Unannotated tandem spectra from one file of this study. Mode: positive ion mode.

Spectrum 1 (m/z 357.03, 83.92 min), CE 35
peak_mz:200.87 h:11;
peak_mz:267.12 h:12;
peak_mz:269.23 h:15;
peak_mz:274.94 h:16;
peak_mz:279.09 h:15;
peak_mz:282.95 h:22;
peak_mz:285.12 h:17;
peak_mz:285.84 h:14;
peak_mz:286.92 h:33;
peak_mz:297.15 h:15;
peak_mz:301.02 h:31;
peak_mz:303.09 h:27;
peak_mz:312.09 h:14;
peak_mz:313.04 h:35;
peak_mz:314.97 h:15;
peak_mz:315.89 h:19;
peak_mz:317.01 h:12;
peak_mz:322.97 h:15;
peak_mz:329.01 h:19;
peak_mz:329.90 h:20;
peak_mz:331.81 h:24;
peak_mz:332.77 h:11;
peak_mz:333.75 h:23;
peak_mz:334.77 h:11;
peak_mz:336.42 h:12;
peak_mz:338.08 h:43;
peak_mz:339.08 h:63;
peak_mz:342.66 h:12;
peak_mz:345.06 h:34;
peak_mz:346.91 h:22;
peak_mz:347.83 h:41;
peak_mz:348.96 h:18;
peak_mz:352.57 h:15;
peak_mz:353.59 h:17;
peak_mz:354.31 h:29;
peak_mz:357.06 h:100

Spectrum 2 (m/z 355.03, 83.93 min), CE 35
peak_mz:185.04 h:9;
peak_mz:235.09 h:9;
peak_mz:264.87 h:9;
peak_mz:266.91 h:30;
peak_mz:268.93 h:7;
peak_mz:279.85 h:8;
peak_mz:281.00 h:11;
peak_mz:282.26 h:10;
peak_mz:282.88 h:16;
peak_mz:283.98 h:8;
peak_mz:284.97 h:98;
peak_mz:293.12 h:9;
peak_mz:299.21 h:9;
peak_mz:300.76 h:11;
peak_mz:302.96 h:8;
peak_mz:310.80 h:65;
peak_mz:311.92 h:7;
peak_mz:313.88 h:12;
peak_mz:318.35 h:7;
peak_mz:326.49 h:10;
peak_mz:327.15 h:16;
peak_mz:328.00 h:11;
peak_mz:328.68 h:22;
peak_mz:330.02 h:11;
peak_mz:331.16 h:11;
peak_mz:331.89 h:40;
peak_mz:336.35 h:34;
peak_mz:337.24 h:53;
peak_mz:340.16 h:8;
peak_mz:343.45 h:12;
peak_mz:344.69 h:36;
peak_mz:345.89 h:18;
peak_mz:348.97 h:17;
peak_mz:350.03 h:12;
peak_mz:352.08 h:10;
peak_mz:354.87 h:100

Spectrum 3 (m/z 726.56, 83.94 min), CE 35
peak_mz:353.11 h:16;
peak_mz:371.30 h:13;
peak_mz:422.41 h:16;
peak_mz:440.19 h:15;
peak_mz:468.32 h:17;
peak_mz:482.28 h:14;
peak_mz:485.30 h:14;
peak_mz:557.00 h:14;
peak_mz:561.73 h:34;
peak_mz:570.13 h:16;
peak_mz:571.11 h:13;
peak_mz:576.19 h:15;
peak_mz:588.62 h:20;
peak_mz:605.31 h:16;
peak_mz:615.82 h:25;
peak_mz:633.65 h:38;
peak_mz:637.02 h:18;
peak_mz:650.66 h:12;
peak_mz:652.26 h:18;
peak_mz:655.18 h:17;
peak_mz:662.16 h:22;
peak_mz:664.11 h:19;
peak_mz:667.60 h:16;
peak_mz:682.09 h:52;
peak_mz:683.70 h:49;
peak_mz:684.39 h:16;
peak_mz:705.83 h:16;
peak_mz:706.79 h:20;
peak_mz:708.06 h:34;
peak_mz:710.23 h:36;
peak_mz:711.21 h:25;
peak_mz:712.14 h:27;
peak_mz:713.90 h:100;
peak_mz:714.67 h:32;
peak_mz:715.42 h:14;
peak_mz:717.63 h:50

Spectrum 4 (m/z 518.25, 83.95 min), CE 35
peak_mz:289.16 h:15;
peak_mz:294.88 h:10;
peak_mz:365.99 h:9;
peak_mz:372.28 h:8;
peak_mz:377.39 h:14;
peak_mz:389.97 h:17;
peak_mz:403.09 h:8;
peak_mz:408.52 h:12;
peak_mz:413.02 h:9;
peak_mz:426.20 h:15;
peak_mz:428.09 h:12;
peak_mz:442.33 h:12;
peak_mz:444.68 h:17;
peak_mz:445.88 h:23;
peak_mz:446.88 h:15;
peak_mz:452.53 h:10;
peak_mz:454.24 h:9;
peak_mz:455.25 h:16;
peak_mz:457.58 h:23;
peak_mz:461.47 h:10;
peak_mz:473.11 h:13;
peak_mz:474.05 h:25;
peak_mz:475.01 h:12;
peak_mz:490.78 h:13;
peak_mz:491.44 h:13;
peak_mz:492.65 h:21;
peak_mz:499.94 h:100;
peak_mz:501.02 h:23;
peak_mz:501.80 h:29;
peak_mz:502.95 h:49;
peak_mz:503.86 h:12;
peak_mz:508.25 h:43;
peak_mz:509.23 h:18;
peak_mz:509.95 h:27;
peak_mz:516.46 h:9;
peak_mz:518.07 h:12

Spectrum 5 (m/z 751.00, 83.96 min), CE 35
peak_mz:294.77 h:32;
peak_mz:353.29 h:29;
peak_mz:409.08 h:51;
peak_mz:467.26 h:54;
peak_mz:468.26 h:30;
peak_mz:473.43 h:46;
peak_mz:474.82 h:27;
peak_mz:475.44 h:47;
peak_mz:485.18 h:59;
peak_mz:499.56 h:25;
peak_mz:565.61 h:49;
peak_mz:575.54 h:41;
peak_mz:577.63 h:22;
peak_mz:578.37 h:21;
peak_mz:588.60 h:71;
peak_mz:589.53 h:24;
peak_mz:596.57 h:42;
peak_mz:613.52 h:53;
peak_mz:614.41 h:22;
peak_mz:615.95 h:29;
peak_mz:621.30 h:21;
peak_mz:622.11 h:37;
peak_mz:661.59 h:55;
peak_mz:662.56 h:21;
peak_mz:665.65 h:100;
peak_mz:677.98 h:55;
peak_mz:685.74 h:63;
peak_mz:686.76 h:42;
peak_mz:706.57 h:23;
peak_mz:732.22 h:48;
peak_mz:733.15 h:68;
peak_mz:734.43 h:49;
peak_mz:735.64 h:44;
peak_mz:737.61 h:52;
peak_mz:738.56 h:54;
peak_mz:741.71 h:50

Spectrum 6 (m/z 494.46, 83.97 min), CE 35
peak_mz:296.96 h:14;
peak_mz:332.84 h:25;
peak_mz:338.01 h:20;
peak_mz:350.40 h:18;
peak_mz:368.28 h:18;
peak_mz:372.77 h:19;
peak_mz:376.20 h:18;
peak_mz:379.84 h:18;
peak_mz:384.90 h:21;
peak_mz:389.33 h:24;
peak_mz:406.98 h:19;
peak_mz:414.63 h:30;
peak_mz:420.13 h:15;
peak_mz:421.22 h:31;
peak_mz:422.86 h:32;
peak_mz:429.64 h:16;
peak_mz:434.91 h:49;
peak_mz:436.10 h:34;
peak_mz:440.94 h:26;
peak_mz:449.01 h:42;
peak_mz:449.86 h:41;
peak_mz:450.97 h:72;
peak_mz:451.85 h:19;
peak_mz:464.34 h:17;
peak_mz:466.83 h:14;
peak_mz:467.63 h:36;
peak_mz:476.39 h:94;
peak_mz:477.24 h:100;
peak_mz:478.31 h:23;
peak_mz:479.26 h:51;
peak_mz:479.98 h:26;
peak_mz:484.02 h:43;
peak_mz:485.30 h:42;
peak_mz:486.10 h:15;
peak_mz:489.19 h:20;
peak_mz:494.79 h:35

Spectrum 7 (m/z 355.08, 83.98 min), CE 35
peak_mz:246.64 h:10;
peak_mz:265.01 h:9;
peak_mz:267.02 h:52;
peak_mz:268.37 h:9;
peak_mz:269.10 h:10;
peak_mz:280.23 h:15;
peak_mz:281.00 h:8;
peak_mz:282.72 h:15;
peak_mz:283.92 h:17;
peak_mz:284.95 h:100;
peak_mz:292.85 h:10;
peak_mz:295.08 h:8;
peak_mz:301.50 h:7;
peak_mz:309.93 h:8;
peak_mz:310.94 h:57;
peak_mz:311.94 h:11;
peak_mz:313.43 h:9;
peak_mz:314.14 h:17;
peak_mz:326.86 h:40;
peak_mz:328.08 h:24;
peak_mz:328.81 h:16;
peak_mz:330.74 h:16;
peak_mz:331.92 h:45;
peak_mz:332.75 h:8;
peak_mz:335.18 h:9;
peak_mz:336.24 h:17;
peak_mz:337.21 h:55;
peak_mz:338.27 h:8;
peak_mz:342.96 h:20;
peak_mz:344.69 h:53;
peak_mz:345.67 h:15;
peak_mz:348.70 h:13;
peak_mz:349.85 h:7;
peak_mz:350.91 h:8;
peak_mz:352.23 h:15;
peak_mz:354.80 h:86

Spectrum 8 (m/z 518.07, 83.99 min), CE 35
peak_mz:289.59 h:17;
peak_mz:309.16 h:17;
peak_mz:322.29 h:13;
peak_mz:378.44 h:13;
peak_mz:382.03 h:14;
peak_mz:390.06 h:14;
peak_mz:396.24 h:14;
peak_mz:397.60 h:15;
peak_mz:404.44 h:21;
peak_mz:427.89 h:16;
peak_mz:443.62 h:13;
peak_mz:444.87 h:33;
peak_mz:445.83 h:12;
peak_mz:447.33 h:42;
peak_mz:451.46 h:14;
peak_mz:453.49 h:14;
peak_mz:454.39 h:21;
peak_mz:455.50 h:14;
peak_mz:457.03 h:38;
peak_mz:458.15 h:33;
peak_mz:459.24 h:14;
peak_mz:461.22 h:30;
peak_mz:462.37 h:20;
peak_mz:474.24 h:39;
peak_mz:474.99 h:31;
peak_mz:477.97 h:14;
peak_mz:491.12 h:13;
peak_mz:491.92 h:13;
peak_mz:499.36 h:59;
peak_mz:500.33 h:100;
peak_mz:501.35 h:41;
peak_mz:502.42 h:30;
peak_mz:503.39 h:27;
peak_mz:508.78 h:24;
peak_mz:510.03 h:15;
peak_mz:517.90 h:43

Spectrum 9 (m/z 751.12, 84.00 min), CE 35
peak_mz:294.90 h:45;
peak_mz:353.21 h:28;
peak_mz:355.34 h:21;
peak_mz:408.83 h:39;
peak_mz:409.62 h:22;
peak_mz:467.39 h:27;
peak_mz:468.32 h:29;
peak_mz:473.46 h:58;
peak_mz:475.42 h:48;
peak_mz:485.42 h:41;
peak_mz:499.47 h:26;
peak_mz:509.79 h:25;
peak_mz:565.60 h:33;
peak_mz:575.47 h:48;
peak_mz:578.48 h:32;
peak_mz:588.57 h:80;
peak_mz:589.59 h:25;
peak_mz:596.56 h:34;
peak_mz:613.06 h:27;
peak_mz:613.69 h:50;
peak_mz:616.14 h:44;
peak_mz:622.03 h:48;
peak_mz:661.60 h:46;
peak_mz:665.82 h:100;
peak_mz:676.88 h:19;
peak_mz:678.01 h:48;
peak_mz:685.31 h:50;
peak_mz:686.00 h:40;
peak_mz:686.68 h:42;
peak_mz:704.62 h:35;
peak_mz:732.35 h:43;
peak_mz:733.32 h:59;
peak_mz:734.35 h:31;
peak_mz:738.23 h:58;
peak_mz:739.18 h:26;
peak_mz:741.70 h:46

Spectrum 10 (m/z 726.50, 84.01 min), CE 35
peak_mz:325.19 h:13;
peak_mz:353.17 h:22;
peak_mz:422.31 h:13;
peak_mz:450.35 h:22;
peak_mz:467.27 h:18;
peak_mz:474.32 h:16;
peak_mz:482.53 h:18;
peak_mz:485.41 h:30;
peak_mz:561.17 h:20;
peak_mz:562.25 h:18;
peak_mz:574.64 h:26;
peak_mz:588.52 h:12;
peak_mz:589.62 h:16;
peak_mz:602.32 h:11;
peak_mz:603.07 h:16;
peak_mz:613.55 h:20;
peak_mz:633.03 h:19;
peak_mz:633.78 h:100;
peak_mz:636.43 h:27;
peak_mz:637.12 h:28;
peak_mz:651.92 h:18;
peak_mz:656.14 h:19;
peak_mz:662.00 h:28;
peak_mz:662.99 h:16;
peak_mz:681.22 h:17;
peak_mz:682.75 h:14;
peak_mz:683.80 h:68;
peak_mz:706.92 h:50;
peak_mz:707.77 h:29;
peak_mz:708.66 h:15;
peak_mz:711.03 h:53;
peak_mz:712.21 h:35;
peak_mz:713.41 h:69;
peak_mz:714.92 h:24;
peak_mz:715.76 h:12;
peak_mz:717.14 h:55

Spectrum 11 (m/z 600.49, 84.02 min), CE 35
peak_mz:309.94 h:15;
peak_mz:325.56 h:12;
peak_mz:346.26 h:29;
peak_mz:370.02 h:13;
peak_mz:399.33 h:24;
peak_mz:408.91 h:11;
peak_mz:413.25 h:40;
peak_mz:420.20 h:14;
peak_mz:433.17 h:16;
peak_mz:447.49 h:16;
peak_mz:456.45 h:11;
peak_mz:460.52 h:12;
peak_mz:464.34 h:15;
peak_mz:472.29 h:13;
peak_mz:473.30 h:13;
peak_mz:476.66 h:13;
peak_mz:478.06 h:11;
peak_mz:482.11 h:14;
peak_mz:525.90 h:21;
peak_mz:529.96 h:17;
peak_mz:534.51 h:12;
peak_mz:539.81 h:23;
peak_mz:541.90 h:15;
peak_mz:555.64 h:12;
peak_mz:575.91 h:13;
peak_mz:576.60 h:13;
peak_mz:582.18 h:100;
peak_mz:583.03 h:39;
peak_mz:584.61 h:23;
peak_mz:585.45 h:11;
peak_mz:586.23 h:26;
peak_mz:587.97 h:33;
peak_mz:588.72 h:38;
peak_mz:590.17 h:73;
peak_mz:590.96 h:23;
peak_mz:598.32 h:14

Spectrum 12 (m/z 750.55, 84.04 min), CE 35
peak_mz:294.90 h:37;
peak_mz:355.35 h:19;
peak_mz:409.08 h:64;
peak_mz:467.31 h:22;
peak_mz:473.44 h:67;
peak_mz:475.56 h:33;
peak_mz:485.09 h:40;
peak_mz:509.95 h:29;
peak_mz:565.57 h:20;
peak_mz:575.58 h:42;
peak_mz:577.66 h:19;
peak_mz:581.15 h:28;
peak_mz:588.56 h:100;
peak_mz:589.56 h:21;
peak_mz:596.55 h:40;
peak_mz:613.52 h:77;
peak_mz:614.68 h:19;
peak_mz:616.07 h:52;
peak_mz:621.92 h:27;
peak_mz:661.43 h:34;
peak_mz:665.63 h:54;
peak_mz:676.20 h:27;
peak_mz:677.43 h:22;
peak_mz:678.19 h:40;
peak_mz:685.32 h:49;
peak_mz:686.00 h:41;
peak_mz:686.73 h:35;
peak_mz:704.66 h:53;
peak_mz:708.60 h:19;
peak_mz:732.24 h:46;
peak_mz:733.12 h:38;
peak_mz:733.75 h:31;
peak_mz:734.89 h:30;
peak_mz:737.53 h:38;
peak_mz:738.45 h:45;
peak_mz:741.81 h:22

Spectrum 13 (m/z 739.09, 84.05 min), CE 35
peak_mz:403.32 h:8;
peak_mz:523.60 h:10;
peak_mz:561.55 h:8;
peak_mz:587.32 h:11;
peak_mz:590.68 h:7;
peak_mz:618.18 h:9;
peak_mz:625.52 h:7;
peak_mz:652.74 h:9;
peak_mz:655.56 h:7;
peak_mz:658.14 h:8;
peak_mz:659.39 h:9;
peak_mz:663.44 h:15;
peak_mz:664.52 h:11;
peak_mz:667.69 h:8;
peak_mz:670.29 h:7;
peak_mz:673.31 h:12;
peak_mz:674.30 h:13;
peak_mz:675.07 h:8;
peak_mz:675.79 h:13;
peak_mz:677.65 h:9;
peak_mz:680.12 h:7;
peak_mz:695.25 h:8;
peak_mz:696.84 h:10;
peak_mz:718.97 h:18;
peak_mz:719.75 h:12;
peak_mz:720.54 h:50;
peak_mz:721.36 h:88;
peak_mz:722.67 h:23;
peak_mz:723.63 h:77;
peak_mz:724.29 h:28;
peak_mz:725.10 h:30;
peak_mz:726.41 h:100;
peak_mz:727.08 h:77;
peak_mz:728.22 h:16;
peak_mz:729.44 h:20;
peak_mz:730.18 h:13

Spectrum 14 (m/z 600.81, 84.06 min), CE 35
peak_mz:315.57 h:23;
peak_mz:346.41 h:32;
peak_mz:379.24 h:28;
peak_mz:389.80 h:19;
peak_mz:407.08 h:19;
peak_mz:411.40 h:24;
peak_mz:412.97 h:52;
peak_mz:413.64 h:26;
peak_mz:421.02 h:19;
peak_mz:440.26 h:24;
peak_mz:443.53 h:26;
peak_mz:456.22 h:26;
peak_mz:483.35 h:35;
peak_mz:484.32 h:19;
peak_mz:485.49 h:24;
peak_mz:517.26 h:34;
peak_mz:521.82 h:39;
peak_mz:522.56 h:33;
peak_mz:531.29 h:23;
peak_mz:537.17 h:24;
peak_mz:541.91 h:26;
peak_mz:555.91 h:25;
peak_mz:557.10 h:25;
peak_mz:560.02 h:29;
peak_mz:582.15 h:100;
peak_mz:582.90 h:28;
peak_mz:583.62 h:35;
peak_mz:584.62 h:25;
peak_mz:585.63 h:91;
peak_mz:587.07 h:28;
peak_mz:588.34 h:59;
peak_mz:589.78 h:40;
peak_mz:590.55 h:37;
peak_mz:591.59 h:48;
peak_mz:592.51 h:23;
peak_mz:600.83 h:21

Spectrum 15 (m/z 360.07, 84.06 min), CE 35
peak_mz:232.63 h:7;
peak_mz:233.91 h:7;
peak_mz:243.78 h:6;
peak_mz:246.16 h:6;
peak_mz:247.05 h:9;
peak_mz:282.15 h:7;
peak_mz:285.50 h:6;
peak_mz:287.10 h:8;
peak_mz:287.93 h:8;
peak_mz:288.87 h:6;
peak_mz:300.11 h:12;
peak_mz:301.25 h:10;
peak_mz:303.85 h:11;
peak_mz:304.62 h:8;
peak_mz:305.27 h:10;
peak_mz:315.39 h:14;
peak_mz:316.03 h:27;
peak_mz:317.10 h:24;
peak_mz:318.92 h:9;
peak_mz:319.84 h:12;
peak_mz:332.30 h:10;
peak_mz:333.49 h:16;
peak_mz:334.42 h:22;
peak_mz:335.63 h:9;
peak_mz:337.75 h:15;
peak_mz:341.30 h:14;
peak_mz:342.22 h:38;
peak_mz:343.32 h:11;
peak_mz:345.45 h:6;
peak_mz:348.07 h:15;
peak_mz:350.46 h:12;
peak_mz:352.53 h:6;
peak_mz:354.10 h:6;
peak_mz:354.79 h:8;
peak_mz:356.57 h:7;
peak_mz:359.78 h:100

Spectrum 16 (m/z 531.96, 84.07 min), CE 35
peak_mz:339.82 h:15;
peak_mz:347.42 h:9;
peak_mz:396.09 h:13;
peak_mz:401.46 h:11;
peak_mz:404.10 h:36;
peak_mz:411.25 h:8;
peak_mz:416.44 h:14;
peak_mz:417.56 h:10;
peak_mz:420.48 h:10;
peak_mz:425.45 h:13;
peak_mz:453.60 h:23;
peak_mz:457.21 h:13;
peak_mz:458.47 h:15;
peak_mz:460.07 h:16;
peak_mz:461.01 h:10;
peak_mz:463.93 h:12;
peak_mz:468.31 h:14;
peak_mz:471.52 h:10;
peak_mz:472.39 h:16;
peak_mz:473.66 h:16;
peak_mz:475.17 h:15;
peak_mz:479.72 h:11;
peak_mz:487.06 h:46;
peak_mz:487.92 h:15;
peak_mz:490.87 h:13;
peak_mz:497.35 h:10;
peak_mz:502.97 h:10;
peak_mz:503.91 h:9;
peak_mz:513.32 h:51;
peak_mz:514.33 h:100;
peak_mz:516.70 h:42;
peak_mz:518.75 h:26;
peak_mz:521.62 h:23;
peak_mz:522.87 h:42;
peak_mz:523.58 h:22;
peak_mz:531.92 h:81

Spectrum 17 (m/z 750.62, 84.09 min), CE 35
peak_mz:294.75 h:28;
peak_mz:355.32 h:21;
peak_mz:408.80 h:48;
peak_mz:466.76 h:28;
peak_mz:473.52 h:72;
peak_mz:475.58 h:38;
peak_mz:485.40 h:21;
peak_mz:499.47 h:35;
peak_mz:509.90 h:33;
peak_mz:575.43 h:57;
peak_mz:578.41 h:28;
peak_mz:588.48 h:100;
peak_mz:589.55 h:30;
peak_mz:596.51 h:44;
peak_mz:597.64 h:23;
peak_mz:613.52 h:75;
peak_mz:614.55 h:22;
peak_mz:615.91 h:31;
peak_mz:621.23 h:38;
peak_mz:622.25 h:26;
peak_mz:661.51 h:39;
peak_mz:665.51 h:45;
peak_mz:678.15 h:60;
peak_mz:684.65 h:22;
peak_mz:685.76 h:66;
peak_mz:686.63 h:47;
peak_mz:704.52 h:68;
peak_mz:705.55 h:24;
peak_mz:732.24 h:37;
peak_mz:733.06 h:46;
peak_mz:733.96 h:28;
peak_mz:734.84 h:31;
peak_mz:735.58 h:22;
peak_mz:737.72 h:23;
peak_mz:738.71 h:44;
peak_mz:741.64 h:24

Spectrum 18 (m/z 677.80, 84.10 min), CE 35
peak_mz:360.42 h:10;
peak_mz:395.79 h:12;
peak_mz:471.95 h:12;
peak_mz:480.87 h:10;
peak_mz:489.84 h:10;
peak_mz:496.71 h:21;
peak_mz:514.62 h:10;
peak_mz:532.62 h:12;
peak_mz:540.60 h:17;
peak_mz:548.53 h:13;
peak_mz:550.35 h:21;
peak_mz:557.88 h:11;
peak_mz:564.76 h:10;
peak_mz:566.47 h:11;
peak_mz:571.72 h:16;
peak_mz:589.73 h:34;
peak_mz:592.69 h:21;
peak_mz:598.94 h:15;
peak_mz:601.27 h:11;
peak_mz:603.11 h:17;
peak_mz:604.99 h:16;
peak_mz:610.06 h:12;
peak_mz:618.40 h:21;
peak_mz:632.81 h:27;
peak_mz:634.04 h:19;
peak_mz:635.19 h:15;
peak_mz:659.29 h:100;
peak_mz:660.20 h:47;
peak_mz:661.21 h:31;
peak_mz:662.14 h:98;
peak_mz:663.54 h:60;
peak_mz:665.48 h:95;
peak_mz:666.65 h:18;
peak_mz:668.91 h:40;
peak_mz:669.68 h:10;
peak_mz:671.06 h:19

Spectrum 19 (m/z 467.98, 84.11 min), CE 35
peak_mz:221.11 h:10;
peak_mz:257.91 h:9;
peak_mz:279.79 h:9;
peak_mz:282.14 h:12;
peak_mz:285.44 h:11;
peak_mz:287.12 h:9;
peak_mz:288.15 h:12;
peak_mz:320.11 h:58;
peak_mz:352.18 h:14;
peak_mz:377.99 h:100;
peak_mz:379.14 h:12;
peak_mz:380.45 h:20;
peak_mz:385.17 h:11;
peak_mz:386.81 h:9;
peak_mz:395.28 h:9;
peak_mz:395.89 h:9;
peak_mz:408.23 h:34;
peak_mz:408.94 h:29;
peak_mz:412.10 h:13;
peak_mz:424.01 h:31;
peak_mz:425.02 h:22;
peak_mz:426.01 h:37;
peak_mz:426.97 h:17;
peak_mz:433.35 h:10;
peak_mz:439.67 h:11;
peak_mz:441.81 h:14;
peak_mz:444.73 h:19;
peak_mz:447.19 h:11;
peak_mz:449.50 h:65;
peak_mz:450.35 h:63;
peak_mz:453.04 h:29;
peak_mz:455.01 h:8;
peak_mz:459.00 h:18;
peak_mz:460.41 h:8;
peak_mz:462.59 h:15;
peak_mz:467.80 h:42

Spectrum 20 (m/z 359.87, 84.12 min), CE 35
peak_mz:232.79 h:16;
peak_mz:285.06 h:14;
peak_mz:285.77 h:15;
peak_mz:288.04 h:15;
peak_mz:288.83 h:24;
peak_mz:294.34 h:18;
peak_mz:299.90 h:24;
peak_mz:301.56 h:13;
peak_mz:302.35 h:19;
peak_mz:303.14 h:12;
peak_mz:305.88 h:12;
peak_mz:315.28 h:43;
peak_mz:316.03 h:59;
peak_mz:317.04 h:26;
peak_mz:319.16 h:19;
peak_mz:324.61 h:11;
peak_mz:331.51 h:18;
peak_mz:332.70 h:36;
peak_mz:333.67 h:31;
peak_mz:334.83 h:13;
peak_mz:336.21 h:12;
peak_mz:336.87 h:25;
peak_mz:339.00 h:16;
peak_mz:341.24 h:45;
peak_mz:342.35 h:56;
peak_mz:343.26 h:23;
peak_mz:346.19 h:12;
peak_mz:347.89 h:18;
peak_mz:348.61 h:30;
peak_mz:349.92 h:31;
peak_mz:350.67 h:29;
peak_mz:351.73 h:17;
peak_mz:355.34 h:12;
peak_mz:356.46 h:18;
peak_mz:357.37 h:28;
peak_mz:359.80 h:100

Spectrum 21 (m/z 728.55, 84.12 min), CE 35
peak_mz:288.16 h:100;
peak_mz:409.25 h:16;
peak_mz:498.12 h:9;
peak_mz:508.32 h:12;
peak_mz:528.39 h:37;
peak_mz:554.59 h:16;
peak_mz:575.25 h:21;
peak_mz:592.55 h:15;
peak_mz:599.26 h:11;
peak_mz:600.98 h:13;
peak_mz:607.80 h:18;
peak_mz:617.40 h:10;
peak_mz:638.35 h:18;
peak_mz:641.77 h:14;
peak_mz:648.42 h:21;
peak_mz:649.12 h:11;
peak_mz:653.19 h:13;
peak_mz:655.98 h:20;
peak_mz:657.26 h:17;
peak_mz:661.56 h:12;
peak_mz:663.46 h:12;
peak_mz:665.58 h:31;
peak_mz:666.51 h:12;
peak_mz:667.74 h:15;
peak_mz:685.33 h:33;
peak_mz:685.94 h:14;
peak_mz:708.14 h:25;
peak_mz:709.61 h:13;
peak_mz:710.57 h:52;
peak_mz:711.59 h:30;
peak_mz:713.00 h:33;
peak_mz:713.90 h:14;
peak_mz:714.90 h:48;
peak_mz:715.81 h:32;
peak_mz:716.75 h:19;
peak_mz:718.87 h:53

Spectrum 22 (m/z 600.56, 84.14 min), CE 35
peak_mz:353.56 h:23;
peak_mz:374.95 h:15;
peak_mz:399.18 h:14;
peak_mz:411.52 h:11;
peak_mz:413.32 h:54;
peak_mz:444.34 h:15;
peak_mz:473.45 h:20;
peak_mz:481.04 h:11;
peak_mz:508.30 h:15;
peak_mz:510.57 h:12;
peak_mz:514.14 h:10;
peak_mz:516.47 h:16;
peak_mz:523.13 h:24;
peak_mz:524.14 h:12;
peak_mz:527.14 h:10;
peak_mz:528.85 h:14;
peak_mz:529.63 h:11;
peak_mz:538.54 h:20;
peak_mz:540.23 h:16;
peak_mz:540.96 h:32;
peak_mz:542.31 h:32;
peak_mz:543.70 h:11;
peak_mz:544.62 h:12;
peak_mz:556.11 h:38;
peak_mz:558.78 h:21;
peak_mz:581.24 h:26;
peak_mz:582.23 h:100;
peak_mz:583.35 h:59;
peak_mz:585.16 h:28;
peak_mz:588.78 h:20;
peak_mz:590.22 h:58;
peak_mz:590.95 h:35;
peak_mz:591.76 h:22;
peak_mz:593.15 h:33;
peak_mz:595.31 h:23;
peak_mz:600.59 h:23

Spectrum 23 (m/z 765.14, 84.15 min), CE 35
peak_mz:294.79 h:22;
peak_mz:408.90 h:27;
peak_mz:473.41 h:24;
peak_mz:510.23 h:31;
peak_mz:511.08 h:15;
peak_mz:527.25 h:14;
peak_mz:527.86 h:14;
peak_mz:578.01 h:16;
peak_mz:588.56 h:38;
peak_mz:589.62 h:14;
peak_mz:596.55 h:31;
peak_mz:608.44 h:16;
peak_mz:613.56 h:40;
peak_mz:614.55 h:17;
peak_mz:635.12 h:16;
peak_mz:655.51 h:16;
peak_mz:679.43 h:14;
peak_mz:680.74 h:18;
peak_mz:685.76 h:27;
peak_mz:686.59 h:17;
peak_mz:694.94 h:18;
peak_mz:697.05 h:28;
peak_mz:703.53 h:74;
peak_mz:704.52 h:32;
peak_mz:721.61 h:17;
peak_mz:744.54 h:57;
peak_mz:745.46 h:27;
peak_mz:746.74 h:57;
peak_mz:747.75 h:18;
peak_mz:748.91 h:100;
peak_mz:750.43 h:98;
peak_mz:751.34 h:56;
peak_mz:752.38 h:79;
peak_mz:753.27 h:89;
peak_mz:755.07 h:33;
peak_mz:756.00 h:27

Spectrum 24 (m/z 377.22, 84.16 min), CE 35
peak_mz:209.18 h:23;
peak_mz:218.97 h:11;
peak_mz:250.05 h:18;
peak_mz:262.26 h:9;
peak_mz:267.53 h:9;
peak_mz:293.17 h:97;
peak_mz:294.34 h:27;
peak_mz:295.71 h:9;
peak_mz:302.20 h:91;
peak_mz:303.36 h:30;
peak_mz:305.92 h:19;
peak_mz:307.87 h:8;
peak_mz:321.02 h:15;
peak_mz:321.79 h:15;
peak_mz:325.88 h:12;
peak_mz:331.35 h:17;
peak_mz:332.10 h:22;
peak_mz:332.92 h:100;
peak_mz:333.81 h:66;
peak_mz:334.99 h:9;
peak_mz:336.08 h:12;
peak_mz:348.55 h:10;
peak_mz:349.68 h:28;
peak_mz:350.76 h:21;
peak_mz:351.77 h:11;
peak_mz:358.09 h:31;
peak_mz:359.29 h:51;
peak_mz:360.11 h:16;
peak_mz:365.48 h:23;
peak_mz:367.92 h:12;
peak_mz:369.22 h:8;
peak_mz:371.06 h:9;
peak_mz:371.74 h:10;
peak_mz:373.73 h:11;
peak_mz:374.92 h:21;
peak_mz:377.04 h:18

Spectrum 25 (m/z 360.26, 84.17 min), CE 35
peak_mz:189.92 h:9;
peak_mz:203.76 h:10;
peak_mz:232.80 h:13;
peak_mz:233.92 h:10;
peak_mz:244.87 h:14;
peak_mz:286.90 h:21;
peak_mz:288.17 h:15;
peak_mz:289.01 h:21;
peak_mz:293.79 h:11;
peak_mz:296.09 h:9;
peak_mz:300.06 h:19;
peak_mz:301.95 h:19;
peak_mz:304.20 h:13;
peak_mz:305.07 h:11;
peak_mz:315.94 h:30;
peak_mz:317.01 h:50;
peak_mz:317.98 h:23;
peak_mz:319.16 h:17;
peak_mz:319.83 h:37;
peak_mz:331.65 h:13;
peak_mz:333.23 h:15;
peak_mz:335.78 h:11;
peak_mz:337.48 h:100;
peak_mz:342.09 h:57;
peak_mz:342.99 h:19;
peak_mz:345.48 h:15;
peak_mz:348.65 h:35;
peak_mz:349.48 h:16;
peak_mz:350.83 h:54;
peak_mz:352.50 h:10;
peak_mz:354.04 h:17;
peak_mz:355.41 h:50;
peak_mz:356.21 h:9;
peak_mz:357.07 h:15;
peak_mz:358.10 h:16;
peak_mz:359.87 h:97

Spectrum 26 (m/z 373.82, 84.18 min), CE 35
peak_mz:246.07 h:20;
peak_mz:246.95 h:21;
peak_mz:259.06 h:15;
peak_mz:262.25 h:17;
peak_mz:285.26 h:18;
peak_mz:298.62 h:21;
peak_mz:299.35 h:17;
peak_mz:300.30 h:21;
peak_mz:301.21 h:21;
peak_mz:302.10 h:19;
peak_mz:303.25 h:16;
peak_mz:312.78 h:20;
peak_mz:314.46 h:19;
peak_mz:318.18 h:20;
peak_mz:327.26 h:22;
peak_mz:329.28 h:46;
peak_mz:329.92 h:24;
peak_mz:331.97 h:26;
peak_mz:332.86 h:19;
peak_mz:337.55 h:28;
peak_mz:339.73 h:27;
peak_mz:345.01 h:17;
peak_mz:346.15 h:30;
peak_mz:347.02 h:17;
peak_mz:348.99 h:14;
peak_mz:353.03 h:32;
peak_mz:354.68 h:39;
peak_mz:355.39 h:44;
peak_mz:356.24 h:72;
peak_mz:362.00 h:20;
peak_mz:364.00 h:35;
peak_mz:364.66 h:65;
peak_mz:367.53 h:27;
peak_mz:368.80 h:22;
peak_mz:370.30 h:14;
peak_mz:373.82 h:100

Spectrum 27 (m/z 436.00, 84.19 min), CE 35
peak_mz:191.08 h:10;
peak_mz:284.95 h:13;
peak_mz:297.12 h:10;
peak_mz:308.15 h:15;
peak_mz:322.47 h:15;
peak_mz:326.43 h:12;
peak_mz:331.98 h:17;
peak_mz:346.02 h:69;
peak_mz:346.89 h:43;
peak_mz:357.98 h:14;
peak_mz:358.87 h:19;
peak_mz:362.84 h:17;
peak_mz:363.89 h:18;
peak_mz:364.89 h:17;
peak_mz:365.88 h:13;
peak_mz:371.71 h:15;
peak_mz:372.37 h:13;
peak_mz:375.70 h:13;
peak_mz:376.71 h:24;
peak_mz:378.66 h:11;
peak_mz:390.80 h:27;
peak_mz:391.89 h:34;
peak_mz:392.84 h:22;
peak_mz:393.75 h:18;
peak_mz:401.06 h:13;
peak_mz:409.29 h:11;
peak_mz:410.62 h:24;
peak_mz:417.31 h:16;
peak_mz:418.38 h:100;
peak_mz:419.18 h:31;
peak_mz:424.47 h:22;
peak_mz:426.48 h:23;
peak_mz:427.40 h:38;
peak_mz:430.34 h:11;
peak_mz:433.81 h:11;
peak_mz:435.67 h:31

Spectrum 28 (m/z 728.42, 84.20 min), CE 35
peak_mz:288.11 h:100;
peak_mz:397.15 h:11;
peak_mz:494.26 h:9;
peak_mz:504.90 h:8;
peak_mz:509.45 h:10;
peak_mz:521.32 h:7;
peak_mz:528.18 h:28;
peak_mz:541.33 h:11;
peak_mz:558.10 h:15;
peak_mz:561.22 h:10;
peak_mz:562.69 h:10;
peak_mz:571.15 h:7;
peak_mz:576.09 h:13;
peak_mz:586.80 h:10;
peak_mz:621.13 h:7;
peak_mz:635.11 h:20;
peak_mz:642.90 h:9;
peak_mz:649.14 h:11;
peak_mz:650.77 h:12;
peak_mz:655.70 h:8;
peak_mz:659.85 h:9;
peak_mz:662.34 h:13;
peak_mz:666.62 h:9;
peak_mz:670.75 h:14;
peak_mz:683.78 h:32;
peak_mz:685.15 h:37;
peak_mz:708.10 h:11;
peak_mz:708.72 h:14;
peak_mz:710.05 h:50;
peak_mz:710.84 h:42;
peak_mz:711.80 h:13;
peak_mz:713.00 h:14;
peak_mz:714.46 h:47;
peak_mz:716.39 h:53;
peak_mz:719.62 h:21;
peak_mz:722.21 h:9

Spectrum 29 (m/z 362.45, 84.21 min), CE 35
peak_mz:235.92 h:7;
peak_mz:272.91 h:10;
peak_mz:275.17 h:6;
peak_mz:282.09 h:7;
peak_mz:288.73 h:8;
peak_mz:289.93 h:15;
peak_mz:290.87 h:16;
peak_mz:303.10 h:5;
peak_mz:304.14 h:5;
peak_mz:305.11 h:12;
peak_mz:306.12 h:7;
peak_mz:306.89 h:12;
peak_mz:317.19 h:12;
peak_mz:317.93 h:100;
peak_mz:318.96 h:43;
peak_mz:320.15 h:6;
peak_mz:320.82 h:8;
peak_mz:322.04 h:20;
peak_mz:324.94 h:10;
peak_mz:334.23 h:15;
peak_mz:335.05 h:18;
peak_mz:335.78 h:25;
peak_mz:336.65 h:16;
peak_mz:338.51 h:10;
peak_mz:339.58 h:19;
peak_mz:344.09 h:26;
peak_mz:345.16 h:20;
peak_mz:347.49 h:10;
peak_mz:349.51 h:6;
peak_mz:350.67 h:17;
peak_mz:352.70 h:16;
peak_mz:353.45 h:10;
peak_mz:354.86 h:7;
peak_mz:356.88 h:8;
peak_mz:357.70 h:11;
peak_mz:359.03 h:13

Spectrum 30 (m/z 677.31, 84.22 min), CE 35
peak_mz:372.34 h:22;
peak_mz:390.54 h:13;
peak_mz:465.48 h:17;
peak_mz:468.20 h:19;
peak_mz:474.44 h:15;
peak_mz:486.46 h:14;
peak_mz:489.34 h:15;
peak_mz:495.13 h:12;
peak_mz:517.58 h:17;
peak_mz:527.36 h:19;
peak_mz:537.70 h:20;
peak_mz:559.41 h:23;
peak_mz:560.81 h:24;
peak_mz:562.25 h:13;
peak_mz:563.05 h:13;
peak_mz:586.85 h:33;
peak_mz:602.74 h:23;
peak_mz:605.70 h:15;
peak_mz:611.15 h:13;
peak_mz:612.46 h:14;
peak_mz:613.57 h:32;
peak_mz:614.72 h:46;
peak_mz:621.56 h:21;
peak_mz:632.44 h:18;
peak_mz:633.81 h:42;
peak_mz:635.36 h:39;
peak_mz:651.16 h:23;
peak_mz:657.60 h:15;
peak_mz:658.64 h:97;
peak_mz:659.39 h:94;
peak_mz:660.20 h:48;
peak_mz:661.33 h:100;
peak_mz:662.20 h:38;
peak_mz:664.75 h:53;
peak_mz:665.89 h:47;
peak_mz:668.20 h:65
